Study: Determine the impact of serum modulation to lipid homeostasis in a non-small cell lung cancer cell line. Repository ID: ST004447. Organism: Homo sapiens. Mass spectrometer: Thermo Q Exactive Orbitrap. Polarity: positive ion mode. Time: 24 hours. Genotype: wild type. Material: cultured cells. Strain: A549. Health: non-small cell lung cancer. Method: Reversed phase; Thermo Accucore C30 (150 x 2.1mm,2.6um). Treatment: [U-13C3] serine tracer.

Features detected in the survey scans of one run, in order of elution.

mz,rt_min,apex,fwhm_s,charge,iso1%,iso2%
544.456,17.46,2.3e5,10,-,-,-
760.583,17.46,1.7e5,11,-,-,-
503.106,17.46,1.6e5,7,-,-,-
350.326,17.46,1.4e5,82,-,-,-
792.043,17.46,1.4e5,5,-,-,-
666.482,17.46,1.3e5,8,-,-,-
1082.285,17.46,1.3e5,5,-,-,-
497.258,17.46,9.2e4,3,-,-,-
796.504,17.46,4.8e5,8,-,-,-
716.511,17.46,2.3e5,9,-,-,-
822.587,17.46,2.3e5,24,-,-,-
944.634,17.46,2.3e5,6,1,70,-
1079.798,17.46,2.0e5,6,2,174,-
863.615,17.46,1.3e5,6,-,-,-
465.215,17.46,1.3e5,11,-,-,-
1093.814,17.46,1.3e5,7,-,-,-
557.407,17.46,1.1e5,6,-,-,-
689.529,17.46,1.1e5,3,-,-,-
1092.327,17.46,8.6e4,3,-,-,-
786.476,17.47,2.6e5,6,-,-,-
870.538,17.47,2.6e5,4,1,55,-
669.445,17.47,1.7e5,6,-,-,-
849.630,17.47,1.2e5,12,-,-,-
589.225,17.48,4.6e5,161,-,-,-
1093.310,17.48,4.0e5,5,-,-,-
762.527,17.48,2.1e5,4,-,-,-
1082.318,17.48,1.9e5,7,2,106,-
338.216,17.48,1.6e5,57,-,-,-
690.497,17.48,1.3e5,5,-,-,-
688.198,17.48,1.1e5,5,-,-,-
740.044,17.49,3.0e5,5,2,93,-
1095.829,17.49,2.3e5,6,-,-,-
786.537,17.49,1.8e5,10,-,-,-
596.167,17.49,1.7e5,17,-,-,-
1092.808,17.49,1.7e5,3,-,-,-
279.158,17.49,1.4e5,7,-,-,-
742.026,17.50,4.6e5,6,-,-,-
1083.801,17.50,3.2e5,6,-,-,-
1271.057,17.50,2.7e5,5,1,57,-
767.537,17.50,2.6e5,5,-,-,-
1094.792,17.50,2.4e5,5,1,35,-
512.415,17.50,1.7e5,18,-,-,-
630.330,17.50,1.5e5,25,-,-,-
594.159,17.50,1.3e5,10,-,-,-
880.580,17.50,1.1e5,7,-,-,-
521.503,17.50,8.5e4,5,-,-,-
729.056,17.51,3.5e5,6,-,-,-
468.388,17.51,1.8e5,14,-,-,-
271.311,17.52,3.8e5,6,-,-,-
507.525,17.52,3.5e5,5,-,-,-
730.058,17.52,3.4e5,7,-,-,-
1097.311,17.52,3.1e5,5,-,-,-
675.506,17.52,2.3e5,20,-,-,-
1105.818,17.52,2.2e5,7,2,136,-
661.526,17.52,2.2e5,6,-,-,-
794.260,17.52,2.0e5,6,-,-,-
1249.074,17.52,1.9e5,5,1,103,-
715.509,17.52,1.7e5,7,-,-,-
732.800,17.52,1.6e5,10,-,-,-
281.050,17.52,1.3e5,78,-,-,-
1081.817,17.52,1.1e5,5,-,-,-
552.272,17.52,8.7e4,3,-,-,-
1297.072,17.53,6.1e5,5,1,61,39
760.625,17.53,4.0e5,4,1,37,-
1096.305,17.53,3.6e5,7,2,177,-
741.047,17.53,2.4e5,6,-,-,-
1157.817,17.53,1.2e5,7,-,-,-
371.325,17.53,9.5e4,5,-,-,-
1275.091,17.54,7.0e5,4,1,70,31
542.540,17.54,6.1e5,6,-,-,-
1120.306,17.54,4.5e5,6,2,156,-
524.529,17.54,4.4e5,5,-,-,-
811.286,17.54,4.1e5,7,1,42,32
970.651,17.54,3.7e5,11,-,-,-
812.492,17.54,3.4e5,10,-,-,-
1107.299,17.54,2.9e5,3,1,108,-
1094.825,17.54,2.9e5,6,-,-,-
839.512,17.54,2.1e5,8,-,-,-
695.460,17.54,1.9e5,6,-,-,-
1095.326,17.54,1.9e5,6,-,-,-
752.026,17.54,1.2e5,3,-,-,-
695.444,17.54,1.1e5,4,-,-,-
731.039,17.55,6.2e5,8,-,-,-
888.626,17.55,4.2e5,9,-,-,-
878.573,17.55,2.4e5,5,-,-,-
732.344,17.55,2.1e5,6,-,-,-
908.235,17.55,1.3e5,5,-,-,-
888.441,17.55,1.3e5,33,-,-,-
902.644,17.55,1.2e5,5,-,-,-
1109.314,17.56,6.9e5,5,2,126,-
244.279,17.56,1.5e5,18,-,-,-
542.388,17.56,1.2e5,4,-,-,-
733.081,17.56,8.7e4,3,-,-,-
786.502,17.57,4.7e5,6,-,-,-
1123.325,17.57,4.1e5,13,-,-,-
245.245,17.57,3.2e5,18,-,-,-
758.284,17.57,2.4e5,9,-,-,-
971.654,17.57,2.2e5,13,-,-,-
518.492,17.57,2.0e5,3,-,-,-
712.336,17.57,1.8e5,10,-,-,-
